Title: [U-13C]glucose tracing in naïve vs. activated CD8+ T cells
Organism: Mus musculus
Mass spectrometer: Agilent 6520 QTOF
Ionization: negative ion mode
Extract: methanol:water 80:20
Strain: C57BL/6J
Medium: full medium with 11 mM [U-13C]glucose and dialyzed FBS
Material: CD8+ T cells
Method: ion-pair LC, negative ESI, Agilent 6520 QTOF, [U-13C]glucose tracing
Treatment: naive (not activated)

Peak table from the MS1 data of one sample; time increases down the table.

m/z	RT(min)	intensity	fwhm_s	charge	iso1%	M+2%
573.115	5.83	2.4e3	2	1	25	21
69.068	5.86	1.2e3	4	-	-	-
201.802	5.86	1.9e3	7	-	-	-
134.866	5.89	2.1e3	4	-	-	-
149.994	5.89	1.3e3	8	-	-	-
132.867	5.90	1.7e3	7	-	-	-
166.018	5.90	1.2e3	4	-	-	-
179.055	5.91	1.1e3	3	-	-	-
1033.988	5.92	2.3e3	7	-	-	-
226.980	5.92	3.2e3	7	-	-	-
134.891	5.93	1.2e3	1	-	-	-
270.944	5.97	1.4e3	2	-	-	-
672.526	5.97	1.5e3	4	-	-	-
744.500	5.97	1.4e3	5	-	-	-
799.449	5.98	1.4e3	3	-	-	-
820.429	5.98	1.2e3	5	-	-	-
1231.140	5.98	1.1e3	2	-	-	-
450.708	5.98	2.3e3	3	-	-	-
1001.300	5.98	2.2e3	6	-	-	-
1084.245	5.99	1.9e3	6	-	-	-
450.700	5.99	2.3e3	4	-	-	-
1208.163	5.99	1.4e3	5	-	-	-
1173.184	5.99	1.3e3	5	-	-	-
732.487	6.00	3.5e3	6	1	53	-
884.382	6.00	2.8e3	6	-	-	-
855.402	6.00	2.7e3	6	-	-	-
938.346	6.00	1.5e3	6	-	-	-
1092.246	6.00	1.5e3	6	-	-	-
1378.043	6.00	1.5e3	6	-	-	-
1055.264	6.00	1.4e3	5	-	-	-
967.324	6.00	1.3e3	3	-	-	-
1266.122	6.00	1.2e3	6	-	-	-
568.623	6.00	2.2e3	4	-	-	-
681.526	6.00	2.0e3	6	-	-	-
1036.286	6.00	1.9e3	5	-	-	-
879.386	6.00	1.4e3	5	-	-	-
906.370	6.00	1.2e3	6	-	-	-
1320.080	6.01	3.5e3	6	-	-	-
1086.243	6.01	3.3e3	6	1	64	-
881.383	6.01	3.3e3	6	-	-	-
